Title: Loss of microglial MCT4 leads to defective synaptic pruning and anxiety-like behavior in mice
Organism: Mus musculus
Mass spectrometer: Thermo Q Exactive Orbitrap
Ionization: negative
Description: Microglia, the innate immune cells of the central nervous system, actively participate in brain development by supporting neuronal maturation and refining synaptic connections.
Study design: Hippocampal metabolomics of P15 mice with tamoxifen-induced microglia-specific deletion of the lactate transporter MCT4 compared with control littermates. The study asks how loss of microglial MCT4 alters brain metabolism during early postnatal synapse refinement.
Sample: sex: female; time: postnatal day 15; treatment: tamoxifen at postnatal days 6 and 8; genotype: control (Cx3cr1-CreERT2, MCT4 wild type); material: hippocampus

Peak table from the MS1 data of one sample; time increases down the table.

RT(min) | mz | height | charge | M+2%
3.74 | 137.939 | 4.6e4 | - | -
3.74 | 687.578 | 3.7e4 | 1 | -
3.74 | 764.523 | 3.1e4 | 1 | -
3.74 | 774.544 | 2.4e4 | 1 | -
3.74 | 838.536 | 2.2e4 | 1 | -
3.74 | 750.543 | 1.7e4 | 1 | -
3.74 | 742.539 | 1.2e4 | - | -
3.74 | 776.555 | 1.1e4 | - | -
3.74 | 844.547 | 8.5e3 | - | -
3.74 | 407.265 | 8.3e3 | - | -
3.74 | 579.357 | 6.9e3 | - | -
3.75 | 245.103 | 4.1e4 | - | -
3.75 | 762.506 | 2.8e4 | - | -
3.75 | 747.517 | 2.0e4 | - | -
3.75 | 788.520 | 1.7e4 | - | -
3.75 | 301.093 | 9.4e3 | - | -
3.76 | 351.203 | 9.6e4 | - | -
3.76 | 231.087 | 9.4e4 | - | -
3.76 | 136.862 | 9.1e4 | - | -
3.76 | 864.575 | 8.3e4 | 1 | -
3.76 | 92.926 | 7.1e4 | - | -
3.76 | 826.560 | 6.9e4 | 1 | -
3.76 | 259.118 | 6.3e4 | - | -
3.76 | 130.956 | 6.3e4 | - | -
3.76 | 171.830 | 5.5e4 | - | -
3.76 | 94.924 | 5.4e4 | - | -
3.76 | 153.867 | 5.3e4 | - | -
3.76 | 207.105 | 4.5e4 | - | -
3.76 | 818.591 | 4.5e4 | 1 | -
3.76 | 243.123 | 4.1e4 | - | -
3.76 | 229.108 | 4.1e4 | - | -
3.76 | 273.134 | 3.9e4 | - | -
3.76 | 187.060 | 3.6e4 | - | -
3.76 | 137.034 | 3.2e4 | - | -
3.76 | 852.575 | 2.8e4 | 1 | -
3.76 | 844.606 | 2.6e4 | - | -
3.76 | 273.098 | 2.5e4 | - | -
3.76 | 213.076 | 2.4e4 | - | -
3.76 | 271.119 | 2.3e4 | - | -
3.76 | 241.108 | 2.1e4 | - | -
3.76 | 231.123 | 2.1e4 | - | -
3.76 | 229.071 | 2.0e4 | - | -
3.76 | 227.092 | 2.0e4 | - | -
3.76 | 850.560 | 1.6e4 | - | -
3.76 | 524.278 | 1.5e4 | - | -
3.76 | 500.278 | 1.5e4 | - | -
3.77 | 112.984 | 9.5e4 | - | -
3.77 | 99.924 | 9.2e4 | - | -
3.77 | 130.943 | 8.1e4 | - | -
3.77 | 102.955 | 5.4e4 | - | -
3.77 | 143.070 | 5.0e4 | - | -
3.77 | 103.039 | 4.9e4 | - | -
3.77 | 285.083 | 4.7e4 | - | -
3.77 | 196.024 | 4.1e4 | - | -
3.77 | 257.139 | 3.8e4 | - | -
3.77 | 270.942 | 3.6e4 | - | -
3.77 | 199.097 | 3.5e4 | - | -
3.77 | 580.361 | 3.1e4 | - | -
3.77 | 257.103 | 2.9e4 | - | -
3.77 | 149.943 | 2.9e4 | - | -
3.77 | 185.081 | 2.6e4 | - | -
3.77 | 131.070 | 2.3e4 | - | -
3.77 | 315.145 | 2.2e4 | - | -
3.77 | 890.591 | 2.0e4 | - | -
3.77 | 255.087 | 1.5e4 | - | -
3.77 | 287.150 | 1.5e4 | - | -
3.77 | 299.150 | 1.3e4 | - | -
3.77 | 359.171 | 9.1e3 | - | -
3.77 | 212.926 | 1.0e5 | - | -
3.77 | 171.102 | 8.4e4 | - | -
3.77 | 215.128 | 6.9e4 | - | -
3.77 | 229.144 | 6.0e4 | - | -
3.77 | 168.988 | 5.4e4 | - | -
3.77 | 161.912 | 4.9e4 | - | -
3.77 | 157.086 | 3.8e4 | - | -
3.77 | 241.144 | 3.6e4 | - | -
3.77 | 105.959 | 3.6e4 | - | -
3.77 | 112.987 | 2.3e4 | - | -
3.78 | 243.160 | 9.8e4 | - | -
3.78 | 212.834 | 9.1e4 | - | -
3.78 | 384.838 | 8.7e4 | - | -
3.78 | 129.018 | 8.6e4 | - | -
3.78 | 147.945 | 7.1e4 | - | -
3.78 | 87.007 | 6.9e4 | - | -
3.78 | 214.921 | 6.7e4 | - | -
3.78 | 71.012 | 6.2e4 | - | -
3.78 | 213.149 | 5.9e4 | - | -
3.78 | 174.991 | 4.9e4 | - | -
3.78 | 283.191 | 4.6e4 | - | -
3.78 | 226.943 | 4.2e4 | - | -
3.78 | 138.969 | 4.1e4 | - | -
3.78 | 72.991 | 3.8e4 | - | -
3.78 | 282.207 | 3.4e4 | - | -
3.78 | 161.044 | 2.9e4 | - | -
3.78 | 212.979 | 2.8e4 | - | -
3.78 | 155.962 | 2.6e4 | - | -
3.78 | 227.128 | 2.0e4 | - | -
3.78 | 171.019 | 1.9e4 | - | -
3.78 | 113.059 | 1.2e4 | - | -
3.78 | 420.806 | 9.9e4 | - | -
3.78 | 100.966 | 9.6e4 | - | -
3.78 | 181.939 | 8.9e4 | - | -
3.78 | 474.792 | 8.9e4 | - | -
3.78 | 204.928 | 8.7e4 | - | -
3.78 | 476.788 | 7.3e4 | - | -
3.78 | 182.936 | 6.4e4 | - | -
3.78 | 311.168 | 6.1e4 | - | -
3.78 | 265.148 | 6.1e4 | - | -
3.78 | 554.346 | 6.1e4 | 1 | -
3.78 | 281.866 | 5.5e4 | - | -
3.78 | 458.824 | 5.2e4 | - | -
3.78 | 381.880 | 5.1e4 | - | -
3.78 | 520.786 | 4.8e4 | - | -
3.78 | 284.914 | 4.5e4 | - | -
3.78 | 582.377 | 4.4e4 | - | -
3.78 | 303.903 | 4.3e4 | - | -
3.78 | 498.783 | 4.0e4 | - | -
3.78 | 78.964 | 3.8e4 | - | -
3.78 | 232.924 | 3.7e4 | - | -
3.78 | 85.028 | 3.6e4 | - | -
3.78 | 136.885 | 3.4e4 | - | -
3.78 | 454.787 | 3.3e4 | - | -
3.78 | 206.923 | 3.1e4 | - | -
3.78 | 224.947 | 3.1e4 | - | -
3.78 | 282.862 | 3.0e4 | - | -
3.78 | 286.910 | 2.9e4 | - | -
3.78 | 354.061 | 2.3e4 | - | -
3.78 | 143.914 | 2.2e4 | - | -
3.78 | 112.050 | 2.0e4 | - | -
3.78 | 300.099 | 2.0e4 | - | -
3.78 | 223.118 | 1.8e4 | - | -
3.78 | 131.016 | 1.8e4 | - | -
3.78 | 175.952 | 1.6e4 | - | -
3.79 | 376.855 | 1.0e5 | 1 | -
3.79 | 99.970 | 8.7e4 | - | -
3.79 | 161.888 | 7.8e4 | - | -
3.79 | 162.887 | 7.2e4 | - | -
3.79 | 516.793 | 6.7e4 | 1 | 78
3.79 | 298.932 | 5.8e4 | - | -
3.79 | 205.926 | 5.2e4 | - | -
3.79 | 301.907 | 5.1e4 | - | -
3.79 | 171.138 | 4.7e4 | - | -
3.79 | 160.888 | 4.4e4 | - | -
3.79 | 166.890 | 4.4e4 | - | -
3.79 | 834.529 | 3.7e4 | 1 | -
3.79 | 496.787 | 3.5e4 | - | -
3.79 | 320.062 | 3.4e4 | - | -
3.79 | 136.885 | 3.2e4 | - | -
3.79 | 142.977 | 2.8e4 | - | -
3.79 | 532.764 | 2.5e4 | - | -
3.79 | 144.973 | 2.4e4 | - | -
3.79 | 494.791 | 2.2e4 | - | -
3.79 | 274.888 | 2.2e4 | - | -
3.79 | 97.974 | 1.9e4 | - | -
3.79 | 168.042 | 1.8e4 | - | -
3.79 | 145.061 | 1.7e4 | - | -
3.79 | 624.314 | 1.7e4 | - | -
3.79 | 352.866 | 1.5e4 | - | -
3.80 | 290.903 | 8.7e4 | - | -
3.80 | 204.903 | 7.0e4 | - | -
3.80 | 374.858 | 6.3e4 | 1 | -
3.80 | 514.797 | 5.2e4 | - | -
3.80 | 237.915 | 4.9e4 | - | -
3.80 | 296.937 | 4.7e4 | - | -
3.80 | 150.888 | 4.6e4 | - | -
3.80 | 234.920 | 4.3e4 | - | -
3.80 | 202.902 | 3.9e4 | - | -
3.80 | 256.922 | 3.8e4 | - | -
3.80 | 319.917 | 3.7e4 | - | -
3.80 | 472.797 | 3.5e4 | - | -
3.80 | 177.948 | 3.4e4 | - | -
3.80 | 206.905 | 3.1e4 | - | -
3.80 | 390.829 | 2.8e4 | - | -
3.80 | 144.976 | 2.8e4 | - | -
3.80 | 317.922 | 2.8e4 | - | -
3.80 | 138.979 | 2.7e4 | - | -
3.80 | 552.770 | 2.4e4 | - | -
3.80 | 296.882 | 2.1e4 | - | -
3.80 | 414.818 | 2.0e4 | - | -
3.80 | 314.893 | 1.8e4 | - | -
3.80 | 271.228 | 1.8e4 | - | -
3.80 | 138.930 | 1.7e4 | - | -
3.80 | 222.120 | 1.5e4 | - | -
3.80 | 336.841 | 1.4e4 | - | -
3.80 | 372.862 | 6.8e4 | - | -
3.80 | 434.824 | 6.0e4 | 1 | -
3.80 | 842.550 | 3.6e4 | 1 | -
3.80 | 202.945 | 3.1e4 | - | -
3.80 | 269.212 | 2.7e4 | - | -
3.80 | 152.885 | 2.2e4 | - | -
3.80 | 341.795 | 1.9e4 | - | -
3.80 | 470.801 | 1.7e4 | - | -
3.80 | 352.893 | 1.3e4 | - | -
3.81 | 312.856 | 4.7e4 | - | -
3.81 | 116.923 | 4.1e4 | - | -
3.81 | 215.009 | 3.6e4 | - | -
3.81 | 325.184 | 1.6e4 | - | -
3.81 | 239.871 | 8.4e4 | - | -
3.81 | 199.169 | 4.1e4 | - | -
3.81 | 242.985 | 3.6e4 | - | -
